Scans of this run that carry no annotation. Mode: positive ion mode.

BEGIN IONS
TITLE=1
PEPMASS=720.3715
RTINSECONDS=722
393.056 100
172.115 38
350.302 27
394.056 22
395.053 16
351.307 9
116.052 8
204.085 6
173.120 5
END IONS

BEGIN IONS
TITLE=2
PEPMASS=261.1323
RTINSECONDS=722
261.130 100
247.097 10
195.008 9
134.997 9
205.118 6
194.935 6
219.110 6
203.142 5
201.105 4
END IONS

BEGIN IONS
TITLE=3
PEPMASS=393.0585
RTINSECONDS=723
172.116 100
393.055 60
204.086 30
116.054 25
391.321 11
173.119 11
350.300 11
118.049 8
351.302 7
264.263 6
206.977 6
351.000 6
188.968 5
149.062 5
304.984 5
320.091 5
295.166 5
191.062 5
320.315 4
340.051 4
205.090 4
300.911 4
184.071 4
337.278 4
348.711 4
121.040 4
128.140 4
264.286 4
END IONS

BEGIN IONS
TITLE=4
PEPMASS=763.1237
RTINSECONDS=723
393.056 100
172.116 41
394.057 21
116.053 17
395.052 16
184.074 11
204.087 6
173.119 5
188.967 4
END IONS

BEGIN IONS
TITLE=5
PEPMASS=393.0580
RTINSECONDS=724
172.116 100
393.054 83
116.054 34
204.086 29
188.967 15
118.051 10
173.120 10
350.304 8
285.172 7
128.147 7
351.300 7
278.009 7
360.032 6
325.213 6
391.218 6
117.055 6
105.066 6
168.994 6
336.241 6
144.103 5
378.285 5
117.928 5
149.026 5
205.077 5
332.943 5
184.082 5
324.894 5
306.139 5
END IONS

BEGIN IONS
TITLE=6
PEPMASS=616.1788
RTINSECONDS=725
557.160 100
616.170 74
248.987 19
448.179 17
266.176 16
291.196 16
398.876 16
120.088 15
571.421 15
600.521 15
328.322 15
558.156 15
613.627 14
409.060 14
459.200 14
148.077 13
498.131 13
502.146 13
598.431 13
499.149 13
173.138 13
540.125 13
356.924 12
614.170 12
373.959 12
320.953 11
249.063 11
391.194 11
END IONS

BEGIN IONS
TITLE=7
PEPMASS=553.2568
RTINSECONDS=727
553.257 100
550.313 20
551.632 16
419.185 15
490.354 14
529.723 12
451.886 11
533.279 10
353.821 9
229.081 9
324.328 9
426.333 9
515.424 9
348.659 9
265.267 9
361.223 9
184.071 8
302.989 8
410.188 8
472.984 8
550.624 8
185.023 8
517.306 8
536.505 8
522.342 8
270.276 7
418.846 7
513.064 7
END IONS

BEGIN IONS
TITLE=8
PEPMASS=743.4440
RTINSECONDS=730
383.215 100
172.116 77
116.053 30
384.218 22
173.118 18
385.212 17
184.073 11
174.111 8
117.057 7
605.579 6
600.506 5
335.253 5
743.438 5
359.040 4
156.137 4
225.167 4
385.371 4
401.228 3
416.207 3
350.299 3
420.212 3
387.219 3
END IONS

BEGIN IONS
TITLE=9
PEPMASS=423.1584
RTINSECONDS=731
383.215 100
172.113 37
384.221 26
116.053 16
421.356 10
172.147 10
385.213 10
173.133 9
184.071 9
421.199 9
121.063 9
185.066 8
289.223 8
311.247 8
292.297 8
341.178 8
421.228 8
301.118 8
336.025 8
104.991 8
146.977 7
253.194 7
361.136 7
421.387 7
420.367 7
169.098 7
336.259 7
117.058 7
END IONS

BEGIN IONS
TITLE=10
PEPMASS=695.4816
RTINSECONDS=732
383.216 100
172.115 71
384.215 36
335.253 22
116.054 14
173.116 11
693.466 10
516.844 8
356.886 8
358.911 8
268.179 7
636.274 7
172.147 7
692.845 7
156.137 7
336.256 6
613.791 6
337.249 6
315.002 6
550.853 6
174.115 6
385.218 6
641.153 6
306.895 6
153.128 6
378.986 6
270.974 5
693.585 5
END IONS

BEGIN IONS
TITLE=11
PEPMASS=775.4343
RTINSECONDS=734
399.212 100
400.212 21
401.208 11
156.138 4
184.075 3
END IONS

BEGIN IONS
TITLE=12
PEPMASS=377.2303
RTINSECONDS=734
156.138 100
377.229 34
157.143 28
365.141 14
375.674 12
331.130 9
288.030 9
337.271 8
172.113 8
141.078 8
304.946 8
184.079 8
366.999 7
374.175 7
375.180 7
155.085 6
375.234 6
232.944 5
358.192 4
END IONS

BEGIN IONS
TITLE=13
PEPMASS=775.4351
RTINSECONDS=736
399.212 100
400.217 42
184.071 29
401.209 20
185.084 12
366.972 10
282.945 9
346.963 9
431.187 9
710.882 9
185.990 8
511.357 8
121.092 8
290.205 8
730.823 8
140.146 8
402.314 8
432.999 8
506.907 8
734.604 8
278.172 7
683.094 7
772.880 7
314.998 7
574.866 7
772.549 7
312.302 7
580.913 7
END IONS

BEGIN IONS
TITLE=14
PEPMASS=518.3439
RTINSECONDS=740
518.339 100
290.287 19
322.749 18
515.394 18
134.021 15
384.934 15
516.404 15
112.991 14
474.309 14
135.004 14
452.326 13
312.942 13
133.085 13
349.142 12
239.141 12
459.324 11
281.301 11
283.283 11
380.945 11
351.284 10
475.358 10
516.256 10
477.100 10
388.856 9
504.316 9
257.018 9
354.330 9
459.201 9
END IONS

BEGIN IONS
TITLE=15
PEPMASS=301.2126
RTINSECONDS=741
301.211 100
257.245 18
258.247 16
119.087 13
215.204 12
150.140 11
240.242 11
112.121 11
222.230 11
276.259 11
282.273 10
105.093 10
274.935 10
225.173 9
239.232 9
164.154 9
240.183 9
299.287 8
259.167 8
299.225 8
299.163 8
259.224 7
298.832 6
299.194 6
260.267 6
110.105 6
259.247 5
241.242 5
END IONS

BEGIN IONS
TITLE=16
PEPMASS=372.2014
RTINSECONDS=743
372.200 100
140.145 50
139.136 49
200.084 28
260.073 27
243.071 25
115.089 23
133.097 21
96.081 20
116.092 15
172.111 14
195.101 14
244.088 12
97.087 10
138.127 10
218.960 9
352.284 9
236.248 9
243.212 8
156.142 8
138.052 8
191.954 8
150.123 8
155.057 8
221.150 8
302.213 8
288.908 7
316.147 7
END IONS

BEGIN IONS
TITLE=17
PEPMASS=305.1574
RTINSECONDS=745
305.156 100
183.079 11
285.025 8
270.174 5
END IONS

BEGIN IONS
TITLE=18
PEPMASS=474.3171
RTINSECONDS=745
474.319 100
471.327 44
472.403 43
200.949 35
472.298 31
236.165 30
472.113 27
134.997 27
173.115 26
438.941 26
471.094 25
385.164 25
472.490 25
417.280 25
418.842 24
326.118 24
431.239 24
235.148 22
275.232 21
269.148 21
433.341 21
333.248 20
385.840 20
454.280 20
172.116 20
305.165 19
472.434 19
434.956 18
END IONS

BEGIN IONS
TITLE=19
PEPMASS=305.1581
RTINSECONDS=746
305.160 100
243.140 12
138.130 11
184.909 10
259.240 8
267.118 8
236.135 7
194.872 6
END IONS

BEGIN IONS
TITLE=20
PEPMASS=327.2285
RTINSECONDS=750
327.228 100
286.315 13
325.231 8
285.166 8
285.275 8
249.245 7
284.262 7
182.164 7
186.224 7
267.277 7
157.123 6
111.084 6
311.037 6
184.203 6
247.247 5
105.070 5
323.980 5
284.293 5
154.127 5
266.244 5
177.165 4
248.247 4
303.294 4
END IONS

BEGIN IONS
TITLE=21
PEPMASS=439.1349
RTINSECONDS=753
310.309 100
172.116 76
399.189 51
439.136 50
311.323 39
436.390 21
437.320 21
245.305 17
399.269 15
261.810 15
321.320 14
107.969 14
349.298 13
437.237 13
116.053 13
182.038 13
420.326 13
136.002 12
176.110 12
395.319 12
436.285 12
180.958 12
237.979 11
157.036 11
202.145 11
204.941 11
401.185 11
430.320 11
END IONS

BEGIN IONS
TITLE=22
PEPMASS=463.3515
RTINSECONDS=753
463.350 100
310.310 12
327.227 12
396.217 11
184.071 10
154.050 9
401.201 9
429.825 9
461.342 9
337.165 9
336.266 8
344.812 8
332.300 8
460.408 8
185.039 8
372.917 8
359.262 8
382.182 8
399.191 8
172.109 8
393.212 7
199.002 7
226.962 7
327.158 7
429.289 7
327.266 7
135.022 7
336.164 7
END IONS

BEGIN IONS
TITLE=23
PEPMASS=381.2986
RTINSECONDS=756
381.296 100
172.116 13
306.282 6
177.985 5
217.032 5
131.083 4
106.085 4
379.338 4
361.132 4
379.463 4
173.120 4
172.137 4
301.176 4
339.212 4
342.061 4
314.829 3
150.956 3
303.152 3
306.250 3
172.992 3
157.014 3
379.785 3
167.011 3
174.109 3
135.043 3
204.088 3
359.251 3
269.863 3
END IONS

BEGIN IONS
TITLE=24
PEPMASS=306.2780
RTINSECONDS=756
306.275 100
128.952 5
304.185 3
149.026 3
226.186 3
247.019 3
238.910 3
303.290 3
287.243 3
304.304 2
264.150 2
268.264 2
END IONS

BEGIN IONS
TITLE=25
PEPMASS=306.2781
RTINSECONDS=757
306.277 100
206.083 9
200.865 8
304.303 5
279.135 5
251.152 4
303.845 3
302.099 3
302.958 2
END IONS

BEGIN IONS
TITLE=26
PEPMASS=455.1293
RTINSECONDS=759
415.189 100
416.189 20
172.113 17
417.186 12
116.054 12
453.521 8
455.126 7
452.426 7
354.105 6
173.120 5
128.147 5
434.773 5
445.806 5
139.140 5
222.039 5
267.808 5
286.054 5
435.307 5
397.176 5
423.277 5
453.334 5
150.118 4
419.339 4
219.181 4
264.943 4
270.056 4
272.949 4
395.164 4
END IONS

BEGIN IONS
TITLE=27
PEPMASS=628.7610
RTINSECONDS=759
628.756 100
626.538 10
250.072 9
172.114 9
625.920 8
241.167 8
415.189 8
235.123 7
345.149 7
516.369 7
507.355 7
371.124 7
299.259 7
626.759 7
590.410 6
135.008 6
625.448 6
626.343 6
331.053 6
417.170 6
423.412 6
609.400 6
587.498 6
418.191 6
173.117 5
281.197 5
314.850 5
317.096 5
END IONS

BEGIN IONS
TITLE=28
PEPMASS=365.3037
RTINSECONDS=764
365.302 100
319.265 13
213.165 13
170.961 12
147.117 11
363.704 11
135.117 11
184.884 11
286.238 10
185.139 9
225.968 9
301.211 9
313.280 9
162.137 8
219.213 7
173.151 7
221.109 7
321.177 7
226.956 7
324.298 6
363.249 6
158.957 5
362.104 5
END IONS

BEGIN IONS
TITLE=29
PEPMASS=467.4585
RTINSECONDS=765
467.456 100
465.336 32
311.287 31
183.181 26
201.195 21
464.422 20
109.098 19
272.045 16
228.933 16
265.111 16
400.997 15
128.150 14
208.079 14
310.318 14
158.175 14
463.273 14
151.147 14
218.915 13
157.169 13
95.083 12
172.111 12
397.319 12
465.229 12
156.167 11
270.190 11
429.333 11
266.971 11
177.165 11
END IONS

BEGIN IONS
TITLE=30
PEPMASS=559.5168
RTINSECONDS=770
559.516 100
163.147 13
471.396 13
557.409 11
184.891 11
336.927 11
311.307 10
395.180 10
495.429 10
488.829 10
528.024 10
385.335 10
557.466 9
556.489 9
521.341 8
173.080 8
334.171 8
405.845 8
148.987 8
288.191 8
556.570 8
557.557 8
219.080 8
227.949 8
324.323 8
495.252 8
515.424 8
521.287 8
END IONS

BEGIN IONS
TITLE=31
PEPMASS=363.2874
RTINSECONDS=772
363.283 100
158.961 35
226.949 30
285.706 27
361.366 21
361.271 17
161.127 13
248.086 13
168.007 12
129.992 12
345.307 11
315.227 10
230.909 10
348.160 10
323.163 9
349.190 8
321.138 7
END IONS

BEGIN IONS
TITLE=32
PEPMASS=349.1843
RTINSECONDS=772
349.182 100
184.069 26
264.266 18
134.999 9
181.949 9
185.079 8
140.141 8
283.129 8
306.128 8
256.252 7
167.992 7
110.935 7
309.214 6
184.855 6
285.172 4
END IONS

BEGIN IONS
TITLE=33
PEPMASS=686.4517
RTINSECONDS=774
686.451 100
150.130 39
184.076 21
217.102 20
494.557 20
226.949 19
380.972 18
135.003 18
173.086 18
378.289 17
333.938 17
684.625 17
529.414 16
329.187 16
277.176 16
336.919 15
288.245 15
319.229 14
640.547 14
682.622 14
378.317 14
483.905 14
481.133 14
534.322 14
125.072 14
270.979 14
348.907 14
644.038 14
END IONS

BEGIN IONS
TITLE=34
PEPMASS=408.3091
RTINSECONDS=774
172.115 100
184.072 71
408.308 63
264.267 58
204.087 49
173.118 16
116.053 13
205.087 12
174.107 9
125.000 9
398.340 9
185.074 8
148.021 7
153.032 7
406.330 7
342.274 7
150.089 7
121.122 6
266.295 6
292.900 6
117.058 6
314.246 6
179.173 6
112.036 6
240.084 6
265.277 6
206.079 6
236.921 5
END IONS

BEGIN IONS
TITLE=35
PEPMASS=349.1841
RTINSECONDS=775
349.185 100
184.073 38
264.265 15
195.030 13
264.305 10
331.285 8
347.114 8
347.174 8
305.916 6
END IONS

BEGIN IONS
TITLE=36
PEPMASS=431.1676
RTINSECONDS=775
227.076 100
431.164 75
228.080 22
172.115 21
245.088 13
116.053 12
226.952 10
229.073 5
173.118 4
204.084 4
184.073 3
117.055 3
END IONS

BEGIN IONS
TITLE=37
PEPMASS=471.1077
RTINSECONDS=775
471.103 100
172.113 40
431.167 31
468.448 16
116.053 15
227.074 10
286.036 10
270.982 9
117.054 9
173.111 9
468.551 9
432.173 9
446.003 8
469.344 8
469.464 8
393.322 8
308.714 7
118.051 7
128.142 7
245.083 7
419.302 7
334.211 7
302.161 6
323.210 6
174.106 6
467.437 6
200.949 6
316.129 6
END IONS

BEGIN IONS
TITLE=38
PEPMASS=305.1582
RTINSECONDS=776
305.155 100
109.119 10
289.256 7
132.988 6
129.924 6
178.067 6
254.018 4
END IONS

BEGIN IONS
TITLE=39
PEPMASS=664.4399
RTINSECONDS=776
664.433 100
661.436 14
130.157 13
516.897 13
121.089 12
498.277 12
150.123 12
662.649 12
662.785 11
282.322 10
662.567 10
662.922 9
274.878 9
575.466 9
184.090 9
200.966 9
425.260 9
583.380 9
189.144 8
282.269 8
624.943 8
292.232 8
311.289 8
633.420 8
257.171 8
601.198 8
184.887 7
173.073 7
END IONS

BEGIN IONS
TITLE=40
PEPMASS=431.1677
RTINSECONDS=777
227.077 100
431.163 94
116.054 26
172.114 26
226.951 16
245.085 11
316.121 10
228.080 10
158.964 7
229.074 6
353.184 6
184.072 6
247.091 6
362.930 5
255.005 5
140.151 5
174.108 5
294.943 5
428.428 5
397.299 4
130.071 4
389.283 4
216.051 4
389.247 4
429.275 4
117.056 4
260.080 4
267.166 4
END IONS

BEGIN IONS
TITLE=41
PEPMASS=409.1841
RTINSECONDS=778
172.115 100
184.072 60
264.266 39
204.087 34
265.275 23
173.119 15
116.053 14
125.003 14
398.841 10
363.294 8
399.852 8
406.330 8
379.784 6
98.980 6
118.047 6
397.818 6
135.006 6
252.241 6
185.076 6
226.033 6
262.238 6
204.121 6
394.372 6
328.270 5
342.775 5
226.947 5
282.279 5
109.046 5
END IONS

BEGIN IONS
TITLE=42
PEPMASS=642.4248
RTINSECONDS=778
642.422 100
640.586 23
135.005 21
473.098 21
473.122 20
629.079 17
471.098 17
172.115 16
129.987 16
217.109 16
585.390 15
164.140 15
497.402 15
283.261 14
640.917 14
152.997 14
473.112 14
200.958 14
258.116 14
626.675 14
319.314 13
286.034 13
150.126 13
311.285 13
247.197 13
402.332 13
581.290 13
365.969 12
END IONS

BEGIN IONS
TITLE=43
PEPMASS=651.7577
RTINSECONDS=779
629.089 100
628.755 65
629.426 44
629.756 37
620.405 35
620.900 23
621.408 20
630.609 15
627.897 13
516.920 13
448.958 12
630.102 12
639.701 12
648.736 12
648.920 11
628.131 11
554.496 10
628.952 10
613.385 10
627.652 10
649.547 10
253.276 9
363.927 9
631.610 8
135.006 8
592.073 8
310.307 8
231.076 8
END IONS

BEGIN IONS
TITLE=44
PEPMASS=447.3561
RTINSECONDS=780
167.994 100
447.353 43
168.994 25
381.297 15
176.044 13
306.121 13
135.006 11
445.264 11
128.954 11
306.222 10
301.003 10
406.964 10
125.134 10
336.850 9
379.334 9
259.166 9
137.018 9
175.144 9
193.158 8
169.131 8
445.354 8
391.347 8
226.956 7
404.319 6
430.265 6
254.247 6
245.214 5
445.397 5
END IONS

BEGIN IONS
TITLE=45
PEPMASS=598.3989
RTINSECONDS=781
598.394 100
265.250 8
297.282 8
596.317 7
143.109 6
596.364 6
596.537 6
259.166 6
581.310 6
244.022 5
285.084 5
109.102 5
336.945 5
111.122 5
485.078 5
596.417 5
97.102 5
165.169 5
284.265 5
389.165 5
560.436 5
266.178 5
310.307 5
561.397 5
136.116 5
158.959 4
506.283 4
595.925 4
END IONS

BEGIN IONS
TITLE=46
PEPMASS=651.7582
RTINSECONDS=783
629.092 100
628.761 64
648.539 20
629.426 19
264.270 18
329.240 17
649.448 17
630.624 14
648.425 14
471.356 12
629.766 12
649.627 12
345.240 11
366.274 11
150.130 11
549.325 11
211.095 11
445.183 10
649.383 10
345.103 10
611.482 10
629.254 10
631.708 10
351.316 10
513.969 10
631.613 10
579.885 9
312.878 9
END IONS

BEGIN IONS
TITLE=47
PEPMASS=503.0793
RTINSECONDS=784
172.115 100
116.053 17
503.074 15
173.118 11
501.403 3
END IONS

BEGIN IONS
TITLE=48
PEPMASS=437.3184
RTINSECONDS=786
437.316 100
248.111 40
310.327 33
169.994 24
338.199 21
194.049 20
435.315 19
229.086 16
231.941 16
284.208 16
393.349 16
209.130 16
184.073 15
252.877 15
195.032 14
353.262 14
371.211 14
214.252 14
107.970 13
228.171 13
371.291 13
434.374 13
196.115 13
427.306 13
435.370 13
149.120 12
401.319 12
354.974 12
END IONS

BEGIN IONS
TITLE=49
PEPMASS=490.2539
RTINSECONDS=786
490.249 100
150.128 15
361.104 13
488.433 13
226.952 10
447.373 9
409.376 5
167.995 5
421.346 5
172.994 5
217.953 5
363.092 5
216.920 4
186.131 4
334.141 4
487.519 4
174.000 4
487.425 4
335.106 4
487.219 4
211.092 4
355.161 4
156.146 4
354.970 4
367.257 4
451.298 4
134.096 4
168.901 4
END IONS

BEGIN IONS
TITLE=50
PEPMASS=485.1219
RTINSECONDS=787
485.118 100
186.127 29
483.361 22
172.115 21
483.475 16
150.130 15
286.027 15
482.474 12
135.101 9
170.106 9
155.081 9
116.052 8
128.139 8
268.022 8
129.991 8
302.043 8
211.147 8
226.943 8
193.977 7
299.172 7
415.041 7
270.023 7
295.114 7
300.054 7
464.515 7
188.124 7
224.086 7
447.328 7
END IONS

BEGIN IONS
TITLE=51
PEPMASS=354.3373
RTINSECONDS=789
354.337 100
216.932 5
109.117 5
352.352 5
316.273 5
158.967 4
200.862 4
331.304 4
193.194 4
301.155 4
308.158 4
184.065 4
352.290 4
334.301 4
323.159 4
217.076 3
313.282 3
332.311 3
226.950 3
343.788 3
264.257 3
165.164 3
314.295 3
149.101 3
270.321 2
END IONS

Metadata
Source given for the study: mixed oral bacterial isolates
Mass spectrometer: maXis
Material: biofilm extract
Study: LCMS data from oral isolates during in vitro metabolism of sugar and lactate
